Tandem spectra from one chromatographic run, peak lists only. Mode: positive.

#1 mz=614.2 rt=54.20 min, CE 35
<peaks>
196.9;0.13
293.6;0.08
354.5;0.08
389.8;0.22
398.4;0.13
411.2;0.12
413.2;0.11
464.0;0.08
500.0;0.10
512.2;0.14
523.9;0.21
531.6;0.14
533.9;0.13
564.6;0.08
586.3;0.08
596.1;1.00
597.3;0.50
601.2;0.08
</peaks>

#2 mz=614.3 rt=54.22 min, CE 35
<peaks>
209.1;0.79
266.1;0.41
293.2;0.37
307.4;0.33
395.8;0.28
399.4;0.36
469.9;0.36
499.2;0.43
509.7;0.28
530.2;0.81
540.1;0.38
551.4;0.89
555.4;0.49
568.1;0.31
582.2;0.81
595.6;1.00
596.4;0.30
597.4;0.85
</peaks>

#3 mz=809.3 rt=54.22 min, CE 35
<peaks>
285.0;0.01
301.1;0.01
303.4;0.02
475.4;0.02
507.1;0.06
512.2;0.02
552.2;0.02
615.3;0.65
628.8;0.03
629.5;0.03
646.0;0.01
647.2;0.42
744.2;0.02
777.3;1.00
791.4;0.06
</peaks>

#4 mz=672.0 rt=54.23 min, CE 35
<peaks>
367.2;0.24
423.8;0.17
425.4;0.16
439.2;0.17
491.2;0.16
515.2;0.19
538.2;0.17
594.1;0.25
613.4;0.15
617.4;0.23
618.2;0.39
619.2;0.29
621.2;0.16
636.4;0.27
637.7;0.20
653.4;1.00
654.1;0.16
657.8;0.16
</peaks>

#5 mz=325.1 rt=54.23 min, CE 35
<peaks>
212.1;0.03
268.2;1.00
269.2;0.19
271.0;0.01
289.0;0.04
307.3;0.02
</peaks>

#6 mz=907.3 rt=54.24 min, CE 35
<peaks>
337.1;0.03
347.5;0.03
359.3;0.02
467.1;0.03
487.2;0.02
599.1;0.08
613.3;0.02
625.2;0.08
647.3;0.02
687.3;0.02
705.4;0.02
706.2;0.03
707.3;0.12
719.3;0.50
745.5;0.03
766.5;0.03
801.2;0.05
813.2;1.00
</peaks>

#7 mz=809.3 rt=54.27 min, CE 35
<peaks>
302.9;0.03
347.4;0.02
466.1;0.01
475.3;0.03
507.2;0.07
597.3;0.02
615.3;0.59
628.5;0.01
629.4;0.02
647.1;0.44
675.2;0.01
709.6;0.02
733.4;0.04
777.3;1.00
791.4;0.05
</peaks>

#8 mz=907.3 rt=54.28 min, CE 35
<peaks>
285.3;0.02
329.4;0.03
335.1;0.02
346.9;0.03
359.3;0.04
453.3;0.02
521.3;0.03
580.5;0.02
599.2;0.13
613.4;0.03
653.8;0.02
663.7;0.02
707.2;0.12
719.3;0.75
801.6;0.03
813.2;1.00
823.6;0.04
833.0;0.02
</peaks>

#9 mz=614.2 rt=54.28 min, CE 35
<peaks>
221.0;0.22
237.3;0.17
257.0;0.17
315.5;0.20
366.8;0.46
415.6;0.27
456.2;0.24
474.7;0.17
495.4;0.24
511.8;0.20
553.7;0.17
555.3;0.28
577.9;0.18
595.6;0.22
596.4;1.00
597.3;0.44
605.7;0.50
614.1;0.42
</peaks>

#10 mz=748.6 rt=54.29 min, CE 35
<peaks>
343.1;0.07
435.0;0.13
511.4;0.21
518.1;0.44
585.9;0.10
607.4;0.06
610.0;0.17
629.7;0.44
643.0;0.28
650.8;0.22
689.4;0.30
694.5;0.66
701.9;0.07
716.5;1.00
729.7;0.43
730.4;0.82
731.0;0.17
748.9;0.30
</peaks>

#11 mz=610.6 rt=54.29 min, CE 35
<peaks>
302.1;0.17
330.5;0.16
371.2;0.16
383.3;0.23
412.1;0.28
413.2;0.59
414.2;0.16
426.5;0.15
430.4;0.20
529.2;0.20
542.2;0.20
548.9;0.20
562.7;0.21
574.3;1.00
578.2;0.27
580.5;0.55
587.0;0.32
592.3;0.90
</peaks>

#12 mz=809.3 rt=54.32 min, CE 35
<peaks>
271.0;0.01
285.0;0.02
301.1;0.01
303.1;0.03
347.2;0.01
475.2;0.05
507.1;0.03
587.7;0.03
615.4;0.82
629.4;0.02
647.2;0.57
684.1;0.02
733.3;0.04
759.3;0.06
777.2;1.00
791.3;0.04
</peaks>

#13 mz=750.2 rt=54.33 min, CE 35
<peaks>
339.5;0.23
357.1;0.12
359.2;0.06
367.5;0.05
587.1;0.14
603.3;0.35
621.6;0.06
651.1;0.17
669.1;0.04
683.7;0.20
696.6;0.04
704.0;0.05
706.5;0.58
721.0;0.61
731.9;1.00
736.9;0.53
</peaks>

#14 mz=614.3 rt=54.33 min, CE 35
<peaks>
177.1;0.40
270.1;0.19
333.6;0.38
426.2;0.40
434.3;0.30
454.9;0.22
512.5;0.67
517.8;0.33
524.3;0.53
525.3;0.32
550.4;0.60
553.4;0.37
577.0;0.42
587.5;0.31
595.9;1.00
596.7;0.77
602.0;0.32
605.4;0.45
</peaks>

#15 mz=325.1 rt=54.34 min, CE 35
<peaks>
212.1;0.04
268.1;1.00
269.2;0.20
271.0;0.01
288.8;0.04
307.1;0.03
</peaks>

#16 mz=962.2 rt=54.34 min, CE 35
<peaks>
450.4;1.00
575.3;0.52
717.4;0.21
803.4;0.27
822.1;0.27
845.8;0.52
926.1;0.21
962.6;0.40
</peaks>

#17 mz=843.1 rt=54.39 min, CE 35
<peaks>
346.5;0.20
480.3;0.18
604.5;0.19
629.4;0.17
652.1;0.06
676.0;0.13
692.1;0.13
747.2;0.12
793.3;0.15
806.0;0.21
810.2;0.25
825.4;1.00
831.5;0.30
</peaks>

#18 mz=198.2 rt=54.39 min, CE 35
<peaks>
68.9;0.40
71.9;0.21
78.9;0.20
80.9;0.46
83.0;0.89
92.8;0.35
94.9;0.43
96.2;0.16
96.9;1.00
99.9;0.21
106.9;0.55
110.9;0.30
114.0;0.33
121.0;0.48
124.9;0.20
127.9;0.25
135.0;0.19
180.1;0.29
</peaks>

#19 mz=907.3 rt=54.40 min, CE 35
<peaks>
345.2;0.03
347.1;0.07
349.2;0.03
359.2;0.07
491.1;0.03
599.1;0.04
613.3;0.04
625.3;0.02
691.2;0.02
701.1;0.03
705.7;0.02
707.1;0.23
719.3;0.66
799.5;0.03
800.2;0.03
801.5;0.03
811.8;0.04
813.4;1.00
</peaks>

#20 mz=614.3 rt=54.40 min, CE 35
<peaks>
200.1;0.30
209.1;0.11
283.1;0.11
328.2;0.13
355.1;0.19
403.1;0.25
518.3;0.54
547.9;0.29
550.7;0.26
555.9;0.16
560.6;0.21
569.3;0.38
582.5;0.26
584.3;0.17
588.9;0.17
596.3;1.00
597.2;0.40
600.3;0.39
</peaks>

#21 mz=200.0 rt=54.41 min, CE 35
<peaks>
69.9;0.02
82.0;0.03
82.8;0.05
83.8;0.03
97.0;0.03
98.0;0.06
106.8;0.03
108.0;0.05
121.1;0.02
121.9;0.07
139.9;0.03
155.0;0.09
158.8;1.00
164.2;0.02
170.0;0.08
171.9;0.04
182.1;0.24
191.0;0.18
</peaks>

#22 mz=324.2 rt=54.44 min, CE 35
<peaks>
212.1;0.03
268.1;1.00
306.3;0.01
</peaks>

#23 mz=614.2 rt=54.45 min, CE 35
<peaks>
205.2;0.32
248.9;0.21
285.2;0.42
364.3;0.22
410.8;0.23
415.2;0.50
451.2;0.41
470.1;0.23
490.2;0.25
522.2;0.23
573.0;1.00
573.9;0.81
582.5;0.37
586.2;0.33
587.7;0.29
596.0;0.49
596.7;0.28
597.4;0.42
</peaks>

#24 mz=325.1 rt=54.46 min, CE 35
<peaks>
212.1;0.03
268.1;1.00
269.2;0.21
271.1;0.01
288.9;0.05
307.1;0.04
</peaks>

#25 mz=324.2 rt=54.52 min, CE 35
<peaks>
212.1;0.03
268.1;1.00
306.1;0.02
</peaks>

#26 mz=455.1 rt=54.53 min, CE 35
<peaks>
199.2;0.02
239.0;0.01
255.2;0.01
267.1;0.01
331.3;0.01
347.2;0.03
348.3;0.07
349.2;0.31
361.1;1.00
395.3;0.01
436.5;0.01
437.4;0.02
</peaks>

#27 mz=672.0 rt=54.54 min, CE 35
<peaks>
289.0;0.67
427.6;0.39
441.6;0.81
459.2;0.60
475.2;0.42
488.7;0.92
515.5;0.63
571.2;0.41
573.2;0.56
577.3;0.46
624.0;0.39
625.1;0.99
626.7;0.60
632.8;0.60
639.5;0.69
643.2;0.50
644.2;0.63
654.3;1.00
</peaks>

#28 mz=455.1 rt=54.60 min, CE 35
<peaks>
255.1;0.01
332.3;0.01
347.1;0.03
348.2;0.05
349.2;0.29
361.1;1.00
437.3;0.01
</peaks>

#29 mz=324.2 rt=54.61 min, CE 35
<peaks>
212.1;0.04
268.1;1.00
306.2;0.01
</peaks>

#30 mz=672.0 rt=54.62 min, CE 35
<peaks>
207.9;0.29
327.4;0.34
445.3;0.43
454.2;0.47
484.3;0.28
485.2;0.32
489.2;0.33
510.5;0.24
542.6;0.51
574.1;0.33
582.5;0.53
609.5;0.25
611.6;1.00
625.6;0.27
635.7;0.94
642.4;0.36
654.1;0.45
656.6;0.39
</peaks>

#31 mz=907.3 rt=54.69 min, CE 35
<peaks>
255.3;0.07
265.1;0.06
329.2;0.05
345.2;0.08
346.2;0.06
347.2;0.05
349.1;0.12
359.2;0.25
361.2;0.03
451.1;0.07
452.1;0.06
453.3;0.16
455.2;0.06
695.1;0.07
707.2;0.17
719.4;0.19
801.1;0.08
813.1;1.00
</peaks>

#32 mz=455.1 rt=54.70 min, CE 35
<peaks>
255.1;0.03
267.1;0.03
332.2;0.01
345.3;0.02
347.1;0.03
348.2;0.06
349.3;0.30
361.2;1.00
436.4;0.01
</peaks>

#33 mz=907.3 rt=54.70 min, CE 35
<peaks>
346.5;0.04
347.3;0.04
348.1;0.08
349.1;0.12
359.2;0.19
453.2;0.17
454.4;0.12
455.2;0.16
456.3;0.10
479.5;0.05
707.0;0.18
708.2;0.04
719.2;0.20
720.2;0.09
801.4;0.07
802.2;0.16
813.2;0.85
814.3;1.00
</peaks>

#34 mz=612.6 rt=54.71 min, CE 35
<peaks>
194.9;0.27
273.0;0.18
386.4;0.23
410.4;0.29
427.4;0.24
441.5;0.49
483.3;0.18
495.4;0.35
513.5;0.35
524.2;0.44
558.9;0.21
562.5;0.23
571.2;0.21
582.9;0.22
585.1;1.00
594.2;0.59
594.9;0.21
598.4;0.18
</peaks>

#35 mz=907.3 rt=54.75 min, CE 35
<peaks>
347.0;0.07
349.1;0.27
350.2;0.16
359.2;0.38
360.1;0.11
452.5;0.11
453.2;0.30
454.2;0.17
455.2;0.17
456.0;0.10
574.2;0.08
695.6;0.07
707.3;0.44
708.4;0.26
719.3;0.20
801.5;0.09
813.2;0.96
814.3;1.00
</peaks>

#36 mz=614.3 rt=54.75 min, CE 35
<peaks>
323.3;0.27
353.1;0.34
358.9;0.27
381.0;0.41
411.4;0.58
442.3;0.28
455.4;0.28
468.2;0.39
473.1;0.28
537.1;0.86
541.9;1.00
560.1;0.33
568.3;0.34
569.5;0.26
595.8;0.33
596.6;0.39
602.0;0.43
614.5;0.39
</peaks>

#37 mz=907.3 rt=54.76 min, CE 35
<peaks>
257.1;0.14
332.3;0.08
344.3;0.08
345.1;0.08
359.4;0.08
360.2;0.25
453.3;0.13
454.7;0.24
455.4;0.12
696.1;0.12
707.5;0.25
708.2;0.25
709.2;0.27
720.2;0.14
802.3;0.23
803.5;0.14
814.2;1.00
815.3;0.72
</peaks>

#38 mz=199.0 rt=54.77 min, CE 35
<peaks>
66.9;0.20
68.8;0.43
78.9;0.24
80.8;0.53
82.9;1.00
84.0;0.27
92.8;0.44
95.0;0.43
96.9;0.82
99.8;0.40
107.0;0.38
110.9;0.41
114.0;0.25
121.0;0.42
128.1;0.22
158.0;0.73
163.1;0.22
181.1;0.36
</peaks>

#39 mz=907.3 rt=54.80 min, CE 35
<peaks>
346.3;0.07
347.1;0.05
350.2;0.11
359.2;0.27
360.2;0.15
452.2;0.05
453.3;0.17
454.4;0.08
455.2;0.11
456.3;0.08
695.3;0.09
707.3;0.19
708.2;0.14
719.3;0.08
720.4;0.05
802.2;0.12
813.2;0.94
814.4;1.00
</peaks>

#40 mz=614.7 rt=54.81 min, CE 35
<peaks>
242.2;0.17
283.0;0.32
309.0;0.29
338.0;0.17
422.5;0.56
423.3;0.50
434.1;0.21
435.3;0.17
439.3;0.27
554.4;0.42
555.3;0.40
568.1;0.25
571.2;0.20
583.5;0.27
587.2;0.75
594.0;0.74
596.0;0.73
596.6;1.00
</peaks>

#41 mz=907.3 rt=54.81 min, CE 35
<peaks>
347.1;0.12
349.4;0.11
350.1;0.10
359.4;0.11
360.1;0.09
453.3;0.26
454.3;0.13
455.1;0.34
468.3;0.15
661.5;0.06
708.7;0.18
709.6;0.08
814.4;1.00
815.4;0.72
823.3;0.07
861.7;0.06
890.5;0.08
891.7;0.06
</peaks>

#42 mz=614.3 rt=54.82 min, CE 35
<peaks>
307.5;0.22
340.0;0.15
379.1;0.22
451.3;0.16
452.1;0.25
483.8;0.32
495.8;0.21
524.5;0.19
541.1;0.18
546.0;0.23
554.6;0.48
572.9;0.16
575.9;0.19
578.3;0.54
583.4;0.20
593.2;0.30
595.6;1.00
596.4;0.29
</peaks>

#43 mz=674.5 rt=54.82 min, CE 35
<peaks>
267.2;0.09
274.4;0.26
365.3;0.05
382.5;0.05
410.8;0.20
576.3;0.04
591.6;0.08
610.2;0.14
628.3;0.08
647.8;0.43
650.8;0.51
656.2;1.00
657.2;0.07
</peaks>

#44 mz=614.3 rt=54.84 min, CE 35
<peaks>
231.3;0.24
295.2;0.18
338.5;0.60
381.3;0.21
476.8;0.66
489.7;0.84
517.7;0.35
518.3;0.52
525.0;0.38
542.1;0.75
555.5;0.24
563.6;0.20
566.2;0.56
567.8;0.23
574.9;0.81
586.6;0.69
590.8;0.21
596.0;1.00
</peaks>

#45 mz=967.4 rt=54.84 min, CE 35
<peaks>
608.9;0.24
645.2;0.32
762.6;1.00
772.4;0.17
869.2;0.59
929.8;0.85
</peaks>

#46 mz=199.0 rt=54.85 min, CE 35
<peaks>
68.9;0.54
78.9;0.21
80.9;0.56
83.0;0.74
85.9;0.31
92.9;0.50
94.8;0.44
97.0;1.00
99.9;0.35
107.0;0.75
110.9;0.38
114.0;0.42
121.0;0.55
128.0;0.27
157.8;0.97
163.1;0.21
180.1;0.21
181.1;0.47
</peaks>

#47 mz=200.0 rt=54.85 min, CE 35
<peaks>
80.9;0.05
82.9;0.05
84.0;0.04
96.9;0.04
97.9;0.04
108.0;0.03
111.2;0.03
122.0;0.03
129.1;0.02
146.1;0.03
152.1;0.03
154.1;0.02
155.0;0.05
158.8;1.00
164.0;0.05
169.9;0.09
182.0;0.25
191.0;0.28
</peaks>

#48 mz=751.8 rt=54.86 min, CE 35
<peaks>
371.5;0.17
581.2;0.26
589.5;0.26
601.6;0.44
606.2;0.44
623.0;1.00
632.1;0.19
642.9;0.87
670.9;0.27
692.4;0.14
712.4;0.50
715.0;0.11
733.9;0.44
</peaks>

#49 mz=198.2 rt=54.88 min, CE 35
<peaks>
66.9;0.17
68.9;0.27
78.9;0.25
81.0;0.37
82.9;0.98
86.0;0.22
93.0;0.36
95.0;0.38
97.0;1.00
100.0;0.31
107.0;0.67
111.0;0.36
114.0;0.27
120.9;0.46
125.0;0.20
128.0;0.31
163.0;0.17
180.0;0.31
</peaks>

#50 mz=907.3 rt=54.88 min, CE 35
<peaks>
345.4;0.14
346.0;0.14
349.3;0.21
350.1;0.17
361.4;0.18
419.2;0.12
453.1;0.25
455.3;0.19
456.2;0.24
492.5;0.14
696.2;0.20
708.4;0.23
803.4;0.26
813.5;0.26
814.3;1.00
815.3;0.67
851.6;0.17
891.4;0.19
</peaks>

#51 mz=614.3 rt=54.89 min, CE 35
<peaks>
280.1;0.28
306.4;0.25
307.3;0.18
365.3;0.13
445.3;0.19
456.1;0.29
472.5;0.15
484.1;0.35
493.0;0.38
494.1;0.13
521.2;0.22
541.3;0.19
553.1;0.18
595.2;0.30
596.3;1.00
597.3;0.37
604.7;0.15
611.6;0.29
</peaks>

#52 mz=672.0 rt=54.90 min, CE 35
<peaks>
367.1;0.38
375.4;0.24
385.3;0.24
438.9;0.61
443.4;1.00
468.3;0.43
501.2;0.31
509.3;0.56
551.1;0.24
598.7;0.90
615.3;0.33
635.2;0.28
639.4;0.30
646.6;0.99
653.2;0.44
654.1;0.68
654.8;0.46
671.9;0.26
</peaks>

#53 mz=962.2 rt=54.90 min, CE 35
<peaks>
448.3;0.29
850.4;0.32
861.7;1.00
867.9;0.19
926.1;0.12
944.0;0.42
</peaks>

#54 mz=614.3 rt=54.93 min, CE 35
<peaks>
364.3;0.26
371.5;0.19
415.2;0.11
456.3;0.13
484.5;0.45
497.7;0.14
514.5;0.13
519.7;0.55
541.3;0.29
567.5;0.16
578.6;0.18
584.4;0.31
590.4;0.21
591.5;0.15
592.7;0.40
595.3;0.22
596.3;1.00
596.9;0.39
</peaks>

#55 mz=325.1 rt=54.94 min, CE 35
<peaks>
212.1;0.03
268.1;1.00
269.1;0.23
271.1;0.02
288.9;0.04
307.2;0.04
</peaks>

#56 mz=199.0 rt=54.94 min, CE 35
<peaks>
68.9;0.44
72.0;0.16
78.8;0.28
80.8;0.45
82.9;1.00
85.9;0.17
92.9;0.36
94.9;0.40
96.9;0.81
100.0;0.30
106.9;0.50
111.0;0.37
114.0;0.24
120.9;0.55
125.0;0.18
128.1;0.26
157.9;0.66
181.1;0.35
</peaks>

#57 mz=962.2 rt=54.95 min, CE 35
<peaks>
381.0;0.19
413.2;0.63
507.0;0.19
684.5;0.09
719.5;0.21
731.3;0.21
853.1;1.00
926.4;0.60
943.9;0.77
</peaks>

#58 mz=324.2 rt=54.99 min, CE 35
<peaks>
212.0;0.03
268.1;1.00
</peaks>

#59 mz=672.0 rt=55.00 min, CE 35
<peaks>
265.3;0.19
281.0;0.12
365.1;0.52
369.5;0.50
399.4;0.27
437.7;0.12
451.5;0.24
466.3;0.62
474.2;0.32
477.9;0.13
495.5;0.16
509.6;0.44
605.1;0.38
625.4;0.14
635.0;0.75
639.5;0.31
640.2;0.19
654.0;1.00
</peaks>

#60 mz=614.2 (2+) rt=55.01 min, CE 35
<peaks>
249.1;0.42
256.8;0.25
283.1;0.31
332.2;0.29
385.2;0.48
425.2;0.40
492.3;0.61
509.8;0.37
511.7;0.34
540.7;0.27
554.1;1.00
573.1;0.92
577.1;0.45
578.2;0.45
587.9;0.30
596.3;0.40
605.7;0.35
622.3;0.43
</peaks>

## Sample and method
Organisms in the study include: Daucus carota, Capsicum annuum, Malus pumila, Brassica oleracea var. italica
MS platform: LTQ-FT (Thermo Fisher Scientific)
Run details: tissue: flesh of fruit; organism: Vitis sp.; isolate: KDRI2022_SE62_KP007
Title: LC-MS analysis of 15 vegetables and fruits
